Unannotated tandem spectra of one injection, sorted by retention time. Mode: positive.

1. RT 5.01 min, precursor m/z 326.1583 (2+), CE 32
(110.0714,100.0) (70.0651,58.7) (187.1082,57.6) (251.1508,31.0) (86.0962,20.3) (187.0715,16.6) (125.0707,15.7) (234.1242,13.1) (324.1664,9.7) (213.1233,9.6)
(60.0444,9.5) (100.0393,9.5) (223.1540,9.3) (169.0601,9.0)

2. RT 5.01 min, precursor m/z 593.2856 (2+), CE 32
(110.0714,100.0) (593.2862,65.6) (86.0965,50.8) (129.1023,44.4) (84.0808,42.2) (84.0444,38.9) (101.0709,13.0) (536.7471,11.5) (225.0970,11.3) (195.0788,11.1)
(421.7159,11.0) (554.2794,9.9) (479.2314,9.0) (111.0754,8.9)

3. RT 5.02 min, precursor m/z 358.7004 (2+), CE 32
(72.0808,100.0) (171.1490,56.3) (110.0715,45.9) (403.2277,37.0) (518.2600,36.9) (84.0813,16.6) (70.0289,16.3) (199.1453,15.5) (130.0658,14.6) (70.0654,14.4)
(159.0923,11.9) (253.0959,10.7) (274.1896,9.3) (479.2282,9.3)

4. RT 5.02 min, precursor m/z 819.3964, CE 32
(110.0718,100.0) (86.0963,74.6) (100.9263,67.5) (187.0148,56.9) (359.6502,55.5)

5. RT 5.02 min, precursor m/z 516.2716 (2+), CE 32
(555.5873,100.0) (159.1131,99.7) (110.0713,57.3) (187.1447,57.3) (129.1026,47.1) (84.0808,35.5) (832.8695,35.3) (86.0965,32.3) (187.1078,31.1) (72.0806,29.1)
(84.0441,27.9) (101.0711,24.2) (203.1038,22.3) (231.0963,20.5)

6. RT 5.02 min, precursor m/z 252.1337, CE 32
(138.0526,100.0) (155.0871,86.0) (139.0560,77.2) (154.0839,73.9) (63.0305,4.5) (63.0379,4.2) (237.9049,3.0) (154.1126,2.9)

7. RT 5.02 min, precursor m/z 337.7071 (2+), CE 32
(129.1028,100.0) (84.0810,85.7) (178.0734,62.5) (319.0761,50.5) (86.0968,40.5) (442.2818,34.8) (218.8690,32.3) (110.0718,31.9) (258.8630,30.4) (322.9212,30.2)
(70.0650,29.3) (307.1689,25.8) (116.0705,25.4) (120.0665,24.9)

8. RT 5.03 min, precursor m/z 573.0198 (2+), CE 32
(558.9738,100.0) (110.0713,70.4) (129.1020,33.3) (227.1394,30.4) (253.0926,30.4) (86.0964,17.7) (84.0441,16.1) (230.1141,14.9) (710.8890,13.9) (368.1228,13.1)
(559.3051,12.8) (553.2984,12.2) (84.0811,12.0) (112.1125,11.6)

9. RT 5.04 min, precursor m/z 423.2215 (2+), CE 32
(72.0808,100.0) (171.1492,68.3) (647.2997,37.5) (532.2722,22.8) (199.1439,20.1) (187.1080,11.9) (648.3031,9.2) (239.1498,7.3) (746.3668,5.4) (416.1774,5.0)
(533.2737,4.7) (172.1524,4.4) (215.1028,3.9) (112.0867,3.8)

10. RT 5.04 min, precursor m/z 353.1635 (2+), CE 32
(110.0714,100.0) (74.0601,98.0) (301.1293,67.6) (84.0445,47.6) (90.0551,46.7) (237.1283,32.8) (402.1774,26.2) (353.1593,25.6) (56.0498,25.4) (72.0808,24.2)
(205.0817,21.7) (209.1397,21.4) (284.1024,20.5) (308.6397,20.3)

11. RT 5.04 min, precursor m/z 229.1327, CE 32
(116.0706,100.0) (86.0964,44.8) (70.0652,8.1)

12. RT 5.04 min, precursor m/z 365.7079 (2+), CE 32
(72.0809,100.0) (171.1492,50.8) (532.2732,37.6) (70.0653,37.3) (403.2304,20.7) (199.1439,15.2) (201.1237,9.2) (631.3405,8.8) (287.1334,7.7) (533.2777,7.2)
(55.0545,5.8) (183.1131,5.6) (501.2240,5.5) (274.1895,5.3)

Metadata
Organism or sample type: Homo sapiens
Acquired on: Thermo Q Exactive HF-X Orbitrap
Preparation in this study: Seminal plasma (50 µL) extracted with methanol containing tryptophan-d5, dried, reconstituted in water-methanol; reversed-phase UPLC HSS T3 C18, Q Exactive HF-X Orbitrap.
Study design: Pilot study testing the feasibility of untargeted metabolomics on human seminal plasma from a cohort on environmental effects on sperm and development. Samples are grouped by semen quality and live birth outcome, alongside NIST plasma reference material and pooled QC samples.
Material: seminal plasma
Clinical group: normal semen quality
Birth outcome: Live birth
Study: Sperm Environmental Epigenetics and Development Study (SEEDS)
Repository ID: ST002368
